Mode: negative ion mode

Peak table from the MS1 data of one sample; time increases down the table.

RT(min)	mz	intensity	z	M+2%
16.01	499.367	2.6e1	-	-
16.02	201.857	3.9e1	-	-
16.02	263.168	1.9e1	-	-
16.02	764.564	1.0e1	-	-
16.02	141.923	7.1e0	-	-
16.02	285.791	7.1e0	-	-
16.02	395.299	3.0e1	-	-
16.02	160.844	1.1e1	-	-
16.02	715.195	1.0e1	-	-
16.03	234.820	4.3e1	-	-
16.04	485.286	2.5e1	-	-
16.04	154.948	7.1e0	-	-
16.05	299.782	1.2e1	-	-
16.06	521.331	1.5e1	-	-
16.06	118.900	1.3e1	-	-
16.06	383.705	1.2e1	-	-
16.06	376.713	1.1e1	-	-
16.06	697.454	9.1e0	-	-
16.07	293.183	3.6e1	-	-
16.07	183.858	1.4e1	-	-
16.08	174.869	1.8e1	-	-
16.08	725.442	1.8e1	-	-
16.09	787.506	4.2e1	1	-
16.09	202.864	1.7e1	-	-
16.09	267.790	9.1e0	-	-
16.09	167.869	7.7e0	-	-
16.09	727.461	6.4e0	-	-
16.10	655.512	3.3e1	-	-
16.10	198.862	2.2e1	-	-
16.10	169.881	1.0e1	-	-
16.11	102.932	2.1e1	-	-
16.12	805.613	1.7e1	-	-
16.13	485.295	3.1e1	-	-
16.13	118.926	2.3e1	-	-
16.13	202.852	1.1e1	-	-
16.13	406.275	3.1e1	-	-
16.13	902.671	2.0e1	-	-
16.13	275.782	7.1e0	-	-
16.14	234.820	3.6e1	-	-
16.15	208.824	1.6e1	-	-
16.16	685.495	2.8e1	-	-
16.16	451.343	2.2e1	-	-
16.16	714.185	1.3e1	-	-
16.17	125.930	3.8e1	-	-
16.17	135.894	1.8e1	-	-
16.18	216.852	3.6e1	-	-
16.19	465.338	2.6e1	-	-
16.19	306.759	1.4e1	-	-
16.21	713.192	3.1e1	-	-
16.21	118.933	1.9e1	-	-
16.21	374.717	1.4e1	-	-
16.22	293.180	3.6e1	-	-
16.22	1001.279	1.4e1	-	-
16.23	114.935	2.5e1	-	-
16.23	236.815	1.6e1	-	-
16.23	299.781	1.4e1	-	-
16.23	339.211	1.0e1	-	-
16.23	501.130	5.4e0	-	-
16.24	325.188	3.1e1	-	-
16.24	764.574	2.3e1	-	-
16.24	509.322	2.0e1	-	-
16.24	113.929	4.5e1	-	-
16.25	197.860	1.9e1	-	-
16.25	102.939	1.8e1	-	-
16.25	145.923	9.1e0	-	-
16.26	901.675	2.8e1	-	-
16.27	406.277	3.3e1	-	-
16.27	925.231	2.9e1	-	-
16.27	713.180	2.7e1	1	-
16.27	569.386	9.1e0	-	-
16.28	691.541	1.7e1	-	-
16.28	383.715	1.2e1	-	-
16.28	120.903	8.5e0	-	-
16.28	190.861	7.3e0	-	-
16.29	136.894	4.2e1	-	-
16.29	135.894	2.1e1	-	-
16.29	222.843	1.6e1	-	-
16.30	184.862	3.2e1	-	-
16.30	467.326	2.8e1	-	-
16.30	459.326	1.8e1	-	-
16.30	118.897	9.0e0	-	-
16.30	218.830	2.6e1	-	-
16.30	216.851	2.5e1	-	-
16.30	183.859	1.5e1	-	-
16.30	696.431	1.2e1	-	-
16.31	201.861	3.7e1	-	-
16.31	926.228	1.9e1	1	-
16.31	102.933	1.5e1	-	-
16.32	195.816	1.8e1	-	-
16.32	753.528	9.1e0	-	-
16.32	233.157	9.1e0	-	-
16.33	685.513	4.4e1	-	-
16.33	682.533	9.1e0	-	-
16.33	767.532	5.1e0	-	-
16.34	482.336	1.5e1	-	-
16.34	657.237	1.3e1	-	-
16.34	142.930	8.1e0	-	-
16.35	669.246	3.8e1	-	-
16.35	636.264	2.9e1	-	-
16.35	495.350	2.6e1	-	-
16.35	160.844	1.6e1	-	-
16.35	652.269	1.1e1	-	-
16.35	687.273	2.2e1	-	-
16.35	613.401	1.4e1	-	-
16.35	162.838	1.0e1	-	-
16.35	659.243	9.1e0	-	-
16.35	401.146	6.1e0	-	-
16.36	655.265	2.7e1	-	-
16.36	597.390	1.8e1	-	-
16.37	197.815	2.4e1	-	-
16.37	686.498	2.3e1	-	-
16.37	407.268	1.0e1	-	-
16.39	218.822	2.1e1	-	-
16.40	685.500	3.3e1	-	-
16.40	655.431	1.6e1	-	-
16.40	1021.552	1.5e1	-	-
16.40	294.185	6.1e0	-	-
16.41	136.893	3.5e1	-	-
16.41	944.517	2.5e1	-	-
16.41	160.913	6.1e0	-	-
16.41	234.819	3.8e1	-	-
16.43	424.332	2.0e1	-	-
16.43	497.322	1.9e1	-	-
16.43	425.360	1.8e1	-	-
16.43	118.903	1.1e1	-	-
16.44	325.187	3.2e1	-	-
16.44	437.319	1.3e1	-	-
16.45	926.236	2.3e1	-	-
16.45	481.333	2.2e1	-	-
16.45	790.194	5.1e0	-	-
16.46	901.667	2.7e1	-	-
16.46	406.274	2.5e1	-	-
16.46	216.856	2.1e1	-	-
16.46	132.871	1.0e1	-	-
16.46	168.991	8.1e0	-	-
16.46	201.856	3.9e1	-	-
16.46	902.681	2.6e1	-	-
16.46	197.857	1.3e1	-	-
16.46	699.518	1.1e1	-	-
16.46	801.432	9.1e0	-	-
16.47	806.627	1.9e1	-	-
16.47	195.816	1.5e1	-	-
16.47	162.845	1.4e1	-	-
16.47	185.871	7.1e0	-	-
16.47	299.788	6.5e0	-	-
16.48	225.799	8.1e0	-	-
16.49	614.469	1.4e1	-	-
16.49	715.179	1.0e1	-	-
16.49	847.580	6.1e0	-	-
16.49	790.194	5.1e0	-	-
16.50	713.489	2.5e1	-	-
16.51	136.895	4.1e1	-	-
16.51	925.229	2.8e1	-	-
16.51	529.331	7.1e0	-	-
16.52	711.489	3.9e1	-	-
16.53	184.866	2.8e1	-	-
16.53	1001.265	2.0e1	-	-
16.54	764.577	2.4e1	-	-
16.54	198.865	1.7e1	-	-
16.54	118.899	1.0e1	-	-
16.55	218.824	2.7e1	-	-
16.55	496.330	2.3e1	-	-
16.55	102.937	2.0e1	-	-
16.55	927.278	1.0e1	-	-
16.56	713.481	4.3e1	-	-
16.56	120.995	2.2e1	-	-
16.56	467.315	1.8e1	-	-
16.56	719.571	9.1e0	-	-
16.57	234.822	4.4e1	-	-
16.57	711.513	2.6e1	-	-
16.57	655.450	1.1e1	-	-
16.57	126.935	5.4e0	-	-
16.57	485.289	2.9e1	-	-
16.57	184.863	2.3e1	-	-
16.57	132.872	1.0e1	-	-
16.58	573.428	3.4e1	-	-
16.58	763.585	3.2e1	-	-
16.58	135.897	1.3e1	-	-
16.58	178.841	1.1e1	-	-
16.61	805.627	2.4e1	-	-
16.62	764.578	2.8e1	-	-
16.63	421.249	6.1e0	-	-
16.63	902.682	2.7e1	-	-
16.63	120.900	7.1e0	-	-
16.63	132.991	7.1e0	-	-
16.64	763.569	3.3e1	-	-
16.64	926.222	2.5e1	-	-
16.64	714.488	2.1e1	-	-
16.65	293.179	2.1e1	-	-
16.65	102.932	1.6e1	-	-
16.65	167.877	8.1e0	-	-
16.66	466.329	1.3e1	-	-
16.67	805.627	3.2e1	-	-
16.67	263.172	2.7e1	-	-
16.67	218.830	2.7e1	-	-
16.67	182.993	1.6e1	-	-
16.68	118.902	1.2e1	-	-
16.68	132.927	7.7e0	-	-
16.68	901.679	3.1e1	-	-
16.68	218.823	2.9e1	-	-
